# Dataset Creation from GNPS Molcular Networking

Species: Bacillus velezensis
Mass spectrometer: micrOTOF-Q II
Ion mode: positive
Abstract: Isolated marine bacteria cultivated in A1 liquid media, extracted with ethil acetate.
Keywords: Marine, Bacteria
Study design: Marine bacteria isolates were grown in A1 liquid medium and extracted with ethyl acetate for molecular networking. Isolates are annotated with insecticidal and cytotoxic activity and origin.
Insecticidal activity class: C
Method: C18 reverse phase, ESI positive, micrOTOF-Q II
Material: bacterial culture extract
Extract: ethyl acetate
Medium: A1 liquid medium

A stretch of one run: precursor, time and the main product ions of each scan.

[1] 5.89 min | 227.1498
    100.0371 / 100
    115.0543 / 78
    154.0650 / 74
    121.0730 / 47
    155.0716 / 41
    107.0620 / 28
    122.0786 / 24
    181.0813 / 21
    149.1077 / 20
    135.0876 / 18
    137.1070 / 18
    182.0813 / 17
    94.0578 / 16
    136.0812 / 15
    106.0643 / 14
    129.0581 / 14
    93.0542 / 14
    211.0863 / 12
    128.0541 / 11
    130.0628 / 11
    108.0702 / 10
    109.0743 / 10
    95.0558 / 9
    116.0512 / 8
    142.0655 / 8
    112.0335 / 8
    118.0422 / 8
    126.0409 / 8
    102.0428 / 8
    140.0576 / 8
    134.0825 / 7
    133.0732 / 6
    101.0430 / 6
    163.1197 / 6
    185.1352 / 6
    183.0574 / 6

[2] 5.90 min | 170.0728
    115.0491 / 100
    116.0416 / 68
    123.0895 / 49
    168.0598 / 46
    108.0716 / 42
    114.0447 / 38
    90.0441 / 31
    132.0582 / 30
    97.0551 / 29
    138.0791 / 28
    137.9903 / 12
    151.0786 / 10
    161.0842 / 9

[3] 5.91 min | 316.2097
    316.2080 / 100
    102.0890 / 83
    110.0518 / 12
    314.1223 / 6
    123.0964 / 6
    300.1156 / 4
    115.0401 / 4
    95.0602 / 3
    272.1598 / 3
    274.1503 / 3
    284.1149 / 3
    121.0535 / 3
    299.1497 / 3
    298.1229 / 3
    108.0752 / 3
    118.0700 / 3
    296.0981 / 2
    297.1476 / 2
    282.1209 / 2
    119.0566 / 2
    124.0314 / 2
    134.0611 / 2
    104.0303 / 2
    280.2250 / 2
    107.0586 / 2
    136.0891 / 2
    303.0544 / 2
    150.0194 / 2
    167.1465 / 2
    267.0746 / 2
    265.0902 / 2
    130.0065 / 2
    105.0579 / 2
    302.2018 / 2
    271.1336 / 2
    133.0544 / 2

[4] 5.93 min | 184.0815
    130.0614 / 100
    122.0603 / 74
    117.0561 / 60
    121.0661 / 54
    101.0429 / 50
    104.0451 / 50
    92.0399 / 44
    93.0722 / 42
    100.0379 / 42
    109.1021 / 42
    110.0528 / 42
    103.0472 / 41
    125.0946 / 41
    182.0859 / 40
    94.0399 / 39
    123.0701 / 37
    95.0518 / 33
    140.9918 / 30
    114.0406 / 29
    97.0052 / 20
    105.0489 / 19
    111.0245 / 16
    112.0582 / 15
    113.0827 / 15
    102.0405 / 9

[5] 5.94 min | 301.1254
    130.0632 / 100
    284.1042 / 52
    285.1151 / 35
    283.1151 / 11
    115.0580 / 10
    103.0549 / 9
    131.0726 / 5
    171.0635 / 4
    265.1052 / 4
    96.0398 / 4
    169.0787 / 3
    108.0521 / 3
    109.0226 / 3
    124.0810 / 3
    158.0558 / 3
    143.0658 / 2
    170.0702 / 2
    268.1032 / 2
    270.0457 / 2
    112.0165 / 2
    299.1288 / 2
    99.0364 / 2
    98.0682 / 2
    118.0819 / 2
    137.0310 / 2
    276.1160 / 2
    113.0422 / 2
    156.0390 / 2
    173.0775 / 2
    211.7668 / 2

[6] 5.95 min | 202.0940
    138.0327 / 100
    97.0083 / 72
    120.0751 / 61
    103.0490 / 44
    184.0715 / 40
    116.0390 / 39
    130.0649 / 34
    118.0619 / 32
    126.0408 / 28
    109.0226 / 28
    153.0659 / 28
    119.0632 / 25
    107.0629 / 25
    124.0234 / 22
    152.0466 / 20
    99.0110 / 19
    108.0496 / 19
    91.0631 / 17
    121.1096 / 17
    143.0626 / 17
    139.0537 / 15
    140.0316 / 15
    159.0596 / 15
    115.0669 / 14
    98.0061 / 14
    106.0598 / 12
    137.0243 / 12
    94.0708 / 12
    112.0353 / 12
    186.0723 / 12
    123.0500 / 12
    117.0809 / 11
    121.0503 / 11
    127.9716 / 11
    158.0545 / 11
    132.0729 / 10

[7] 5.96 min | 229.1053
    115.0519 / 100
    154.0653 / 86
    155.0701 / 50
    182.0831 / 49
    100.0370 / 45
    181.0764 / 38
    211.0908 / 22
    128.0519 / 22
    140.0506 / 21
    116.0545 / 17
    130.0646 / 17
    121.0754 / 14
    129.0555 / 13
    103.0505 / 11
    136.0740 / 11
    185.1361 / 11
    107.0564 / 10
    183.0849 / 9
    229.1014 / 8
    117.0596 / 8
    156.0844 / 7
    114.0502 / 7
    141.0592 / 6
    112.0356 / 6
    108.0768 / 6
    137.1023 / 6
    106.0570 / 5
    133.0701 / 5
    158.0716 / 5
    113.0554 / 4
    139.0500 / 4
    167.0612 / 4
    132.0665 / 4
    118.0583 / 4
    120.0751 / 4
    101.0415 / 3

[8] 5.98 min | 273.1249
    273.1233 / 100
    255.1080 / 35
    115.0549 / 26
    271.1012 / 10
    98.0580 / 9
    122.0564 / 6
    143.0682 / 5
    130.0608 / 5
    104.0504 / 5
    107.0583 / 4
    154.0637 / 4
    167.1227 / 4
    256.1389 / 4
    99.0340 / 4
    195.0965 / 3
    254.1830 / 3
    103.0519 / 3
    105.0680 / 3
    140.0509 / 3
    111.0540 / 3
    121.0535 / 3
    113.0370 / 3
    206.0717 / 3
    258.0744 / 3
    120.0494 / 2
    257.0816 / 2
    108.0446 / 2
    118.0619 / 2
    257.1852 / 2
    138.0489 / 2
    196.1015 / 2
    211.9348 / 2
    256.9460 / 2
    193.0638 / 2
    123.0330 / 2
    110.0542 / 2

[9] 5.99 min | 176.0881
    130.0630 / 100
    103.0482 / 86
    104.0506 / 26
    120.0570 / 23
    102.0470 / 20
    174.0790 / 16
    156.0496 / 13
    111.0637 / 13
    142.0423 / 12
    132.0685 / 12
    154.0324 / 12
    115.0523 / 11
    160.1030 / 10
    105.0440 / 9
    91.0499 / 8
    119.0512 / 7
    133.1704 / 6
    104.1290 / 5
    133.0056 / 4

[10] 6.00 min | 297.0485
    130.0627 / 100
    103.0490 / 97
    123.0835 / 81
    266.1319 / 70
    120.0758 / 69
    295.1122 / 57
    91.0513 / 46
    281.0966 / 39
    111.0421 / 34
    134.0489 / 34
    109.0721 / 33
    132.0440 / 33
    145.0685 / 33
    135.0782 / 31
    136.0605 / 31
    265.1567 / 31
    264.3207 / 30
    201.1084 / 30
    118.0466 / 29
    129.0525 / 29
    250.1191 / 29
    251.1632 / 29
    106.0841 / 28
    112.0241 / 28
    150.0826 / 28
    280.1537 / 28
    113.9667 / 27
    114.0866 / 27
    122.0679 / 26
    107.0529 / 26
    292.0573 / 26
    141.9970 / 25
    238.1166 / 25
    254.0628 / 25
    94.0548 / 24
    270.0753 / 23

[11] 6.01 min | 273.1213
    273.1223 / 100
    255.1099 / 19
    115.0510 / 17
    130.0679 / 7
    98.0566 / 7
    181.0794 / 6
    108.0392 / 5
    271.1114 / 5
    256.1179 / 5
    131.0653 / 4
    182.0853 / 4
    120.0472 / 4
    123.0677 / 3
    117.0600 / 3
    254.1176 / 3
    118.0523 / 3
    142.0633 / 3
    109.0407 / 2
    243.1018 / 2
    195.0957 / 2
    134.0547 / 2
    135.0657 / 2
    238.1088 / 2
    155.0635 / 2
    103.0485 / 2
    144.0712 / 2
    96.0626 / 2
    112.0229 / 2
    105.0664 / 2
    107.0586 / 2
    114.0498 / 2
    194.0733 / 2
    257.1189 / 2
    121.0773 / 1
    164.0933 / 1
    145.0778 / 1

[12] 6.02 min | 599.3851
    599.3890 / 100
    407.0818 / 30
    385.2684 / 12
    298.1887 / 7
    379.1072 / 5
    302.1182 / 5
    326.1126 / 5
    400.1209 / 5
    110.0937 / 4
    558.1282 / 4
    127.0287 / 4
    343.1374 / 4
    358.0412 / 4
    597.2285 / 4
    282.1124 / 4
    335.0184 / 4
    449.3131 / 4
    280.1082 / 4
    289.1413 / 4
    317.2009 / 4
    348.0814 / 4
    553.2249 / 4
    419.1203 / 3
    102.0870 / 3
    284.1104 / 3
    115.0419 / 3
    321.1407 / 3
    403.0844 / 3
    261.9795 / 3
    307.1445 / 3
    293.0326 / 3
    122.0896 / 3
    130.0522 / 3
    375.0921 / 3
    344.1166 / 3
    395.1807 / 3

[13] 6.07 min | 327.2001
    325.1416 / 100
    310.1332 / 84
    266.1449 / 73
    107.0435 / 71
    299.0805 / 66
    297.1242 / 64
    293.1099 / 62
    269.0915 / 58
    283.1207 / 56
    281.1099 / 55
    267.1446 / 54
    311.1438 / 54
    149.0765 / 46
    307.1134 / 46
    252.0603 / 45
    270.1038 / 45
    309.1106 / 44
    161.1265 / 41
    286.0053 / 39
    94.0578 / 38
    292.1715 / 38
    308.2648 / 38
    312.0833 / 38
    324.9674 / 38
    110.0244 / 37
    126.0514 / 37
    294.1373 / 37
    306.1113 / 37
    131.0616 / 36
    289.1220 / 36
    105.0768 / 36
    277.1263 / 36
    123.1147 / 35
    106.0713 / 33
    123.9928 / 33
    308.1159 / 33

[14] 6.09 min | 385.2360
    385.2399 / 100
    267.1331 / 22
    383.1441 / 17
    102.0896 / 14
    285.1335 / 14
    323.1150 / 12
    100.0354 / 11
    365.1390 / 10
    292.1221 / 10
    367.2238 / 9
    367.1426 / 9
    109.0591 / 8
    307.1161 / 7
    140.1009 / 7
    369.1461 / 7
    321.2779 / 6
    356.1447 / 6
    110.0936 / 6
    368.2226 / 6
    107.0523 / 5
    301.1106 / 5
    158.1062 / 5
    367.4379 / 5
    369.0044 / 5
    346.2049 / 5
    250.1152 / 5
    143.0793 / 5
    227.1080 / 5
    351.1011 / 5
    350.2154 / 5
    200.0385 / 4
    368.0775 / 4
    255.1068 / 4
    145.0490 / 4
    325.1130 / 4
    351.2085 / 4

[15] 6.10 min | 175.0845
    103.0518 / 100
    130.0635 / 55
    104.0433 / 28
    106.0791 / 21
    131.0671 / 19
    129.0566 / 16
    115.0346 / 15
    105.0598 / 14
    128.0496 / 13
    133.0479 / 11
    92.0479 / 10
    97.0058 / 9
    93.0387 / 9
    159.0652 / 8
    113.0203 / 7
    146.0543 / 6
    120.0709 / 5
    134.9894 / 5
    156.1038 / 4
    141.0483 / 4
    121.0528 / 3

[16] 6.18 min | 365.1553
    365.1584 / 100
    363.1598 / 9
    121.0582 / 7
    103.0486 / 5
    123.0747 / 4
    109.0287 / 3
    278.1494 / 3
    349.1245 / 2
    98.0624 / 2
    299.0858 / 2
    120.0414 / 2
    321.0754 / 2
    125.0273 / 2
    274.0024 / 2
    243.0869 / 2
    322.1358 / 2
    281.0769 / 2
    115.0502 / 2
    131.0693 / 2
    152.1067 / 2
    345.1357 / 2
    347.0778 / 2
    348.0996 / 2
    133.0645 / 2
    232.0862 / 2
    346.1939 / 2
    291.1295 / 2
    333.2245 / 2
    134.1040 / 2
    336.1966 / 2
    130.0633 / 2
    331.2456 / 2
    318.9821 / 1
    334.1906 / 1
    201.1209 / 1
    307.1891 / 1

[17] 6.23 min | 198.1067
    139.0768 / 100
    91.0518 / 78
    93.0638 / 52
    110.1007 / 50
    95.0813 / 42
    121.0596 / 32
    111.0710 / 29
    92.0518 / 24
    98.0559 / 23
    156.1035 / 20
    96.0728 / 19
    115.0473 / 19
    151.1188 / 18
    109.1321 / 14
    140.0772 / 14
    138.0855 / 13
    155.0620 / 13
    127.0442 / 12
    181.0688 / 12
    104.0624 / 11
    108.0580 / 11
    138.9993 / 7
    120.0709 / 6
    128.0515 / 5
    161.1006 / 5
    138.8480 / 5
    110.9843 / 4

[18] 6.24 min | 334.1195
    270.1223 / 100
    113.0331 / 43
    130.0615 / 35
    112.0439 / 25
    140.0343 / 21
    332.1701 / 17
    94.0268 / 15
    301.1068 / 12
    154.0447 / 9
    271.1148 / 9
    103.0556 / 9
    131.0592 / 9
    316.1666 / 8
    273.0727 / 8
    271.2028 / 6
    109.1059 / 6
    92.0691 / 6
    123.0744 / 6
    317.0560 / 6
    302.1329 / 5
    91.0492 / 5
    260.1543 / 5
    286.0391 / 5
    291.1266 / 5
    318.1393 / 5
    287.1060 / 5
    114.0351 / 5
    250.1187 / 5
    288.1836 / 5
    317.1248 / 5
    104.0520 / 5
    268.1050 / 5
    315.1265 / 5
    266.1055 / 5
    177.1164 / 4
    158.0481 / 4

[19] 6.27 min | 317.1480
    317.1486 / 100
    145.0687 / 15
    130.0637 / 15
    315.1316 / 13
    103.0532 / 10
    121.0657 / 9
    119.0504 / 8
    299.1118 / 7
    120.0447 / 7
    105.0481 / 5
    107.0450 / 5
    146.0594 / 5
    290.1176 / 5
    288.1277 / 5
    95.0409 / 5
    251.1011 / 5
    255.1376 / 5
    298.0186 / 5
    123.0896 / 5
    257.0912 / 5
    100.0660 / 4
    96.0612 / 4
    118.0689 / 4
    137.1175 / 4
    173.0688 / 4
    281.0912 / 4
    296.1091 / 4
    196.1319 / 4
    285.1549 / 4
    301.1634 / 4
    287.0913 / 4
    284.1225 / 4
    144.0721 / 4
    143.0808 / 3
    297.0739 / 3
    297.1714 / 3

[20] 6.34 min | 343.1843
    343.1846 / 100
    325.1651 / 13
    105.0716 / 11
    283.1001 / 8
    111.0852 / 7
    109.0708 / 7
    341.2745 / 7
    121.0665 / 6
    341.1487 / 6
    107.0468 / 5
    298.0428 / 5
    327.1383 / 5
    326.1795 / 4
    138.1056 / 3
    328.2091 / 3
    97.0643 / 3
    125.1245 / 3
    133.0958 / 3
    247.1075 / 3
    262.1457 / 3
    123.0756 / 3
    206.1125 / 3
    128.0591 / 3
    328.1106 / 3
    103.0483 / 3
    327.2571 / 3
    110.0623 / 3
    258.1209 / 3
    269.1868 / 3
    295.1750 / 3
    303.1562 / 3
    316.0300 / 3
    122.0918 / 2
    324.9210 / 2
    107.1051 / 2
    126.1236 / 2

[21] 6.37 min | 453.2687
    227.1417 / 100
    114.0794 / 96
    124.1077 / 46
    136.1108 / 32
    153.1391 / 30
    126.1213 / 26
    111.0879 / 19
    113.0667 / 18
    228.1437 / 16
    125.0702 / 11
    181.1357 / 10
    96.0403 / 9
    109.0654 / 8
    130.0643 / 8
    86.0905 / 8
    115.0611 / 8
    451.1654 / 7
    434.1549 / 7
    352.0797 / 7
    122.0630 / 6
    262.0724 / 6
    88.1022 / 5
    102.0883 / 5
    110.0901 / 5
    94.0571 / 5
    391.1763 / 5
    436.2676 / 5
    107.0424 / 5
    138.0871 / 5
    116.0915 / 5
    166.1231 / 5
    276.1643 / 5
    417.2389 / 5
    93.0631 / 4
    229.1815 / 4
    312.1131 / 4

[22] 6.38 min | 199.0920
    127.0532 / 100
    155.0612 / 89
    128.0485 / 85
    154.0651 / 62
    181.0770 / 58
    126.0435 / 32
    129.0461 / 30
    153.0557 / 30
    146.0612 / 17
    145.0636 / 16
    156.0701 / 15
    182.0863 / 10
    103.0495 / 10
    117.0585 / 8
    115.0518 / 8
    139.0736 / 7
    130.0588 / 7
    179.0601 / 6
    152.0511 / 5
    140.0542 / 5
    114.0371 / 5
    101.0306 / 4
    113.0379 / 4
    137.0392 / 4
    102.0405 / 3
    141.0558 / 3
    104.0500 / 3
    180.0700 / 3
    125.0336 / 3
    121.0562 / 2
    166.0545 / 2

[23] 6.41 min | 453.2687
    114.0829 / 100
    124.1099 / 100
    227.1428 / 56
    153.1376 / 54
    111.0891 / 38
    136.1140 / 26
    126.1240 / 24
    181.1343 / 19
    115.0877 / 16
    228.1404 / 16
    96.0429 / 15
    154.1298 / 12
    137.1129 / 10
    86.0557 / 9
    143.0870 / 7
    125.0842 / 7
    113.0723 / 6
    119.0828 / 6
    229.1423 / 5
    110.0982 / 5
    126.0548 / 4
    106.0724 / 4
    94.0624 / 4
    120.0659 / 4
    97.0500 / 4
    171.1450 / 4
    182.1422 / 3
    98.0602 / 3
    138.0848 / 3
    451.1761 / 3
    202.7821 / 2
    127.1274 / 2
    225.8809 / 2
    226.9802 / 2
    331.1429 / 2
    434.1413 / 2

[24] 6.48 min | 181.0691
    121.0623 / 100
    103.0504 / 39
    91.0534 / 35
    122.0668 / 14
    93.0635 / 13
    115.0488 / 7
    154.0648 / 6
    94.0401 / 5
    102.0416 / 4
    106.0574 / 4
    96.0480 / 4
    104.0588 / 4
    140.0408 / 4
    144.0731 / 4
    98.0003 / 4
    141.0586 / 4
    139.0627 / 4
    124.0791 / 4
    126.0514 / 4
    123.0620 / 3
    135.1096 / 3
    101.0296 / 3
    118.0430 / 3
    120.0537 / 3
    92.0539 / 3
    146.0946 / 3
    177.1158 / 3

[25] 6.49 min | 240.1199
    154.0660 / 100
    155.0592 / 48
    181.0754 / 41
    128.0474 / 26
    127.0524 / 20
    103.0502 / 14
    182.0838 / 10
    145.0645 / 9
    129.0483 / 9
    153.0603 / 9
    240.1165 / 8
    117.0509 / 6
    156.0660 / 6
    115.0544 / 5
    119.0549 / 5
    170.0631 / 4
    130.0682 / 4
    140.0456 / 4
    169.0757 / 3
    111.0434 / 3
    142.0629 / 3
    146.0583 / 3
    179.0567 / 3
    126.0460 / 3
    100.0360 / 2

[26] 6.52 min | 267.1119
    130.0618 / 100
    108.0422 / 16
    91.0502 / 15
    251.1115 / 13
    249.0939 / 11
    102.0480 / 10
    111.0868 / 10
    141.1166 / 9
    103.0507 / 9
    97.0636 / 8
    136.0634 / 8
    117.0775 / 8
    104.0516 / 7
    159.0658 / 7
    143.0788 / 7
    253.1300 / 7
    265.1147 / 7
    106.0197 / 7
    131.0624 / 6
    119.0495 / 6
    137.0777 / 6
    226.0889 / 6
    250.9275 / 6
    126.0568 / 5
    133.0636 / 5
    121.0091 / 4
    158.0766 / 3
    251.0176 / 3
    98.9861 / 2

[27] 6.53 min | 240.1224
    154.0650 / 100
    155.0638 / 46
    181.0764 / 33
    127.0515 / 21
    128.0488 / 19
    146.0590 / 10
    103.0507 / 9
    153.0557 / 8
    182.0772 / 7
    145.0662 / 7
    126.0432 / 6
    117.0566 / 5
    115.0532 / 4
    142.0565 / 4
    180.0662 / 3
    198.0979 / 3
    100.0393 / 3
    141.0600 / 3
    129.0482 / 3
    156.0664 / 3
    169.0880 / 2
    179.0641 / 2
    108.0403 / 2
    130.0617 / 2

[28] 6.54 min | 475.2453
    290.1497 / 100
    270.1951 / 62
    310.0809 / 56
    303.1266 / 53
    344.1756 / 53
    167.0576 / 52
    114.0461 / 50
    457.2007 / 50
    385.1844 / 48
    424.1198 / 47
    115.8553 / 46
    458.2292 / 46
    249.1186 / 44
    437.1092 / 43
    124.0680 / 42
    284.1437 / 41
    125.0526 / 40
    293.1567 / 40
    408.1433 / 39
    297.1855 / 38
    302.1097 / 38
    473.2172 / 36
    313.0572 / 35
    308.1337 / 34
    378.0413 / 34
    309.1139 / 33
    342.0368 / 33
    377.1543 / 33
    120.0973 / 32
    265.1161 / 32
    342.1901 / 31
    459.1453 / 31
    471.2092 / 31
    334.1697 / 30
    419.1280 / 30
    201.7990 / 29

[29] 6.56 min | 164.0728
    95.0315 / 100
    120.0439 / 83
    105.0647 / 70
    106.0645 / 39
    121.0441 / 33
    164.0698 / 30
    103.0520 / 20
    117.0632 / 18
    108.0568 / 17
    109.0699 / 14
    136.0689 / 14
    118.0647 / 14
    122.0626 / 13
    104.0535 / 12
    123.0552 / 12
    127.0208 / 12
    132.0754 / 10
    119.0549 / 10
    147.0922 / 10
    107.0672 / 9
    96.0323 / 9
    149.0599 / 9
    137.1049 / 8
    94.0293 / 8
    119.9428 / 4
    108.9846 / 4
    135.9855 / 4
    94.9374 / 3
    107.8973 / 3
    110.0503 / 2

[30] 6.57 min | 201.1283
    155.0589 / 100
    127.0518 / 96
    128.0513 / 92
    129.0421 / 43
    100.0430 / 39
    103.0510 / 35
    156.0638 / 35
    126.0459 / 34
    154.0689 / 34
    115.0360 / 32
    146.0667 / 28
    182.0762 / 26
    153.0612 / 23
    130.0648 / 22
    102.0869 / 21
    117.0628 / 17
    99.0284 / 16
    89.0312 / 15
    134.0498 / 15
    97.9967 / 14
    108.0559 / 14
    151.0902 / 14
    101.0436 / 14
    105.0706 / 14
    143.0743 / 12
    181.0862 / 12
    102.0344 / 12
    109.0068 / 12
    142.0710 / 12
    125.0354 / 12
    179.0858 / 10
    199.0767 / 10
    95.0326 / 9
    112.0314 / 9
    112.9923 / 7
    127.1617 / 7

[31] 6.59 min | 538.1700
    538.1671 / 100
    329.0912 / 17
    536.1738 / 16
    315.0674 / 15
    298.1158 / 14
    319.0912 / 10
    133.0888 / 10
    301.0576 / 10
    96.0418 / 10
    310.1610 / 10
    375.2001 / 9
    284.1329 / 9
    302.1313 / 9
    314.0541 / 9
    368.1537 / 8
    436.1664 / 8
    494.2224 / 8
    531.5728 / 8
    347.1090 / 8
    442.1035 / 8
    523.1494 / 7
    272.1429 / 7
    334.0774 / 7
    121.0589 / 7
    297.3554 / 7
    352.1201 / 7
    293.0829 / 7
    300.1520 / 7
    344.0961 / 7
    263.0432 / 7
    268.1732 / 7
    280.1552 / 7
    292.0695 / 7
    429.1382 / 7
    503.1328 / 7
    507.1509 / 7

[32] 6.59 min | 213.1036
    115.0526 / 100
    95.0538 / 37
    140.0511 / 24
    116.0540 / 23
    106.0618 / 10
    105.0680 / 9
    141.0547 / 8
    183.1041 / 8
    80.8712 / 6
    94.0630 / 6
    98.0576 / 6
    139.0851 / 6
    152.0750 / 5
    109.0349 / 5
    122.0489 / 5
    138.1252 / 5
    180.0712 / 5
    181.0701 / 5
    110.0193 / 5
    133.0496 / 5
    91.0501 / 5
    171.0654 / 5
    89.0338 / 4
    167.0701 / 4
    104.0416 / 4
    94.8587 / 3
    154.0725 / 3
    124.1053 / 3
    105.9534 / 3
    107.0872 / 2
    154.1964 / 2
    128.8424 / 2
    97.0401 / 2
    99.0339 / 2
    135.1167 / 2

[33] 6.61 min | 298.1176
    283.0986 / 100
    298.1157 / 94
    128.0499 / 31
    104.0502 / 30
    118.0599 / 28
    281.1397 / 25
    253.1042 / 24
    296.1374 / 24
    266.1280 / 22
    280.1388 / 22
    120.0553 / 21
    279.1071 / 21
    132.0435 / 20
    106.0575 / 18
    93.0607 / 16
    94.0259 / 15
    261.1174 / 14
    121.0469 / 14
    168.0747 / 13
    282.1464 / 13
    156.0682 / 13
    255.1238 / 13
    159.1501 / 12
    214.0888 / 12
    102.0951 / 11
    107.0814 / 11
    265.1020 / 11
    134.0627 / 11
    264.1006 / 10
    182.1062 / 10
    236.1299 / 10
    263.1122 / 10
    269.1755 / 10
    279.8340 / 9
    108.0781 / 8
    209.1081 / 8

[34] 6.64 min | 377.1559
    377.1596 / 100
    283.1045 / 42
    284.1156 / 33
    375.1870 / 19
    359.1632 / 15
    360.1331 / 13
    108.0733 / 11
    361.1794 / 11
    358.1385 / 9
    337.1175 / 9
    285.0959 / 9
    318.1209 / 9
    346.1378 / 9
    168.1143 / 8
    130.0606 / 7
    169.0825 / 7
    98.1036 / 7
    362.2014 / 7
    365.0875 / 7
    283.8777 / 7
    281.2213 / 6
    290.1151 / 6
    298.1541 / 6
    309.1559 / 6
    103.0604 / 6
    332.0726 / 6
    107.0724 / 6
    368.9149 / 6
    95.0073 / 6
    117.0710 / 6
    302.0502 / 6
    327.1472 / 6
    346.2787 / 6
    305.0985 / 5
    154.1232 / 5
    273.1130 / 5

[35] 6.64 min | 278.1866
    105.0592 / 100
    112.0212 / 85
    108.0656 / 83
    103.0523 / 80
    128.1347 / 69
    121.0792 / 67
    130.0885 / 59
    117.0749 / 56
    204.1099 / 55
    106.0791 / 54
    123.0749 / 54
    145.0714 / 53
    151.0806 / 53
    261.1400 / 52
    276.0947 / 52
    144.0717 / 48
    149.0193 / 48
    102.0693 / 47
    107.0770 / 47
    96.0416 / 46
    132.0390 / 46
    156.0763 / 44
    122.0742 / 37
    259.1527 / 37
    263.0713 / 34
    246.1055 / 29
    110.0082 / 28
    202.9924 / 22
    150.9139 / 18
    261.2601 / 17
    115.0711 / 13

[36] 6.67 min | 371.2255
    369.1489 / 100
    354.1489 / 52
    125.0657 / 40
    313.1428 / 35
    288.2032 / 27
    107.0521 / 27
    162.0577 / 27
    311.1435 / 26
    143.0737 / 26
    310.0532 / 25
    351.0784 / 24
    286.0123 / 24
    120.0498 / 23
    253.1337 / 23
    314.1434 / 23
    121.0620 / 23
    322.1084 / 23
    91.0517 / 22
    108.0729 / 22
    112.0740 / 22
    157.0535 / 22
    331.0990 / 22
    344.0885 / 22
    156.0778 / 21
    334.1702 / 21
    355.1306 / 21
    276.2717 / 21
    288.0799 / 21
    154.0712 / 20
    308.1444 / 20
    327.0736 / 20
    128.0603 / 19
    271.0735 / 19
    304.1455 / 19
    349.1373 / 19
    150.0611 / 18

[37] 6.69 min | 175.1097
    115.0834 / 100
    114.0859 / 52
    130.0641 / 35
    97.0730 / 25
    102.0437 / 23
    98.0850 / 21
    103.0466 / 19
    96.0716 / 13
    93.0490 / 10
    133.0906 / 10
    116.0825 / 9
    128.0527 / 9
    94.0607 / 8
    129.0383 / 8
    145.0711 / 8
    86.0933 / 8
    112.0413 / 8
    105.0691 / 7
    89.0327 / 7
    104.0496 / 6
    159.0679 / 6
    129.1092 / 6
    117.9041 / 5
    158.9694 / 4
    99.1237 / 4
    106.1159 / 4
    100.0750 / 3
    95.9949 / 3
    101.0576 / 3
    111.9671 / 2

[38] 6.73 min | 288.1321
    130.0633 / 100
    103.0506 / 54
    131.0624 / 25
    270.1292 / 23
    116.1093 / 21
    115.0829 / 13
    272.1402 / 11
    120.0465 / 11
    269.0871 / 10
    91.0483 / 10
    271.1841 / 10
    114.0837 / 9
    122.0705 / 9
    96.0340 / 8
    117.0512 / 8
    158.0945 / 8
    260.1283 / 8
    112.0717 / 7
    105.0329 / 7
    273.0043 / 7
    109.0415 / 7
    173.9993 / 7
    129.0797 / 7
    135.0593 / 7
    104.0448 / 6
    107.0462 / 6
    133.0564 / 6
    136.0757 / 6
    93.0535 / 6
    185.1182 / 6
    99.0415 / 5
    254.1005 / 5
    286.1507 / 5
    261.8629 / 4
    268.9496 / 4

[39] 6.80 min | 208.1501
    151.0746 / 100
    91.0500 / 90
    119.0475 / 75
    108.0638 / 35
    107.0514 / 35
    149.1055 / 31
    95.0472 / 14
    133.0736 / 12
    136.0495 / 9
    105.0627 / 6
    109.0667 / 6
    121.0767 / 5
    123.0747 / 4
    103.0547 / 3
    122.0774 / 3
    125.0646 / 3
    150.1013 / 2

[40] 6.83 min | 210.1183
    151.0759 / 100
    119.0473 / 63
    91.0500 / 54
    107.0487 / 20
    95.0455 / 10
    108.0616 / 10
    152.0797 / 10
    136.0506 / 9
    149.1088 / 7
    92.0532 / 6
    120.0498 / 6
    118.0378 / 3
